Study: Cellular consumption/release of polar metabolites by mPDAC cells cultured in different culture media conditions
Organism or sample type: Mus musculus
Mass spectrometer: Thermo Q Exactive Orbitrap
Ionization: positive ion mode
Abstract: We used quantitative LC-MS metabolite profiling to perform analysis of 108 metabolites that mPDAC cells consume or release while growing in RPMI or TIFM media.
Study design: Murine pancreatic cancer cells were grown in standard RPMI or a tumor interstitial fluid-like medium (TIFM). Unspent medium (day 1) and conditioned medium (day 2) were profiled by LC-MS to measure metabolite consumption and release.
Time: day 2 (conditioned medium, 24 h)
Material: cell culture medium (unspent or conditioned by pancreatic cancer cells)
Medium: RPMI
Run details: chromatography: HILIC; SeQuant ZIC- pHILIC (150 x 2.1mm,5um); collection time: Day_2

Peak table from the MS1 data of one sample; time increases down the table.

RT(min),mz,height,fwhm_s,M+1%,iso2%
6.62,85.186,1.4e5,11,-,-
6.62,325.179,1.3e5,11,-,-
6.62,93.019,1.2e5,7,-,-
6.62,82.647,1.1e5,27,-,-
6.62,113.241,1.1e5,18,-,-
6.62,106.000,9.7e4,12,-,-
6.62,102.889,9.7e4,25,-,-
6.62,83.752,8.8e4,7,-,-
6.64,638.218,3.1e5,7,-,-
6.64,523.460,2.1e5,18,-,-
6.64,469.808,1.8e5,11,-,-
6.64,213.094,1.7e5,19,-,-
6.64,514.313,1.6e5,19,-,-
6.64,360.172,1.5e5,13,-,-
6.64,221.040,1.5e5,17,-,-
6.64,144.157,1.4e5,13,-,-
6.64,74.852,1.3e5,17,-,-
6.64,411.558,1.3e5,23,-,-
6.64,232.648,1.3e5,20,-,-
6.64,173.116,1.2e5,13,-,-
6.64,506.439,1.2e5,24,-,-
6.64,125.920,1.2e5,13,-,-
6.64,403.174,1.1e5,15,-,-
6.64,74.203,1.1e5,15,-,-
6.64,71.804,1.1e5,21,-,-
6.64,86.032,1.1e5,18,-,-
6.64,121.251,1.1e5,18,-,-
6.64,82.284,1.1e5,10,-,-
6.64,320.609,1.1e5,12,-,-
6.64,81.562,1.0e5,24,-,-
6.64,89.071,9.8e4,33,-,-
6.64,74.540,9.7e4,14,-,-
6.66,99.056,4.7e5,135,-,-
6.66,176.066,4.5e5,14,-,-
6.66,272.135,3.4e5,11,-,-
6.66,79.029,3.1e5,65,-,-
6.66,294.062,2.3e5,10,-,-
6.66,424.005,2.0e5,24,-,-
6.66,184.731,1.6e5,20,-,-
6.66,384.585,1.5e5,23,-,-
